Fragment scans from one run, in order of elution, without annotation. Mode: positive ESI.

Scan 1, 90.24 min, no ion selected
<Mz>748.40</Mz>
<intensity>1.000</intensity>

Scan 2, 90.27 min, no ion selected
<Mz>942.40</Mz>
<intensity>1.000</intensity>

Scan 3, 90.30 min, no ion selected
<Mz>651.70 1062.70</Mz>
<intensity>1.000 1.000</intensity>

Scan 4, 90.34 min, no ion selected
<Mz>943.60</Mz>
<intensity>1.000</intensity>

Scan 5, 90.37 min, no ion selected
<Mz>970.10</Mz>
<intensity>1.000</intensity>

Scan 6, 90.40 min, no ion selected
<Mz>581.80</Mz>
<intensity>1.000</intensity>

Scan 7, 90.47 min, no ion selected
<Mz>613.60</Mz>
<intensity>1.000</intensity>

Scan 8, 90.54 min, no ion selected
<Mz>648.60 943.30 968.20</Mz>
<intensity>1.000 1.000 1.000</intensity>

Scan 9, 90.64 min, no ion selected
<Mz>942.00</Mz>
<intensity>1.000</intensity>

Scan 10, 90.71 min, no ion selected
<Mz>543.40 968.90</Mz>
<intensity>1.000 1.000</intensity>

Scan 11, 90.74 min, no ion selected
<Mz>635.00 860.90</Mz>
<intensity>1.000 1.000</intensity>

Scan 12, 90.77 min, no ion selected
<Mz>944.00</Mz>
<intensity>1.000</intensity>

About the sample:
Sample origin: Homo sapiens
Instrument: ABI Sciex 4000 QTrap
Method: reversed phase, PC detection
Material: cultured human fibroblasts
Run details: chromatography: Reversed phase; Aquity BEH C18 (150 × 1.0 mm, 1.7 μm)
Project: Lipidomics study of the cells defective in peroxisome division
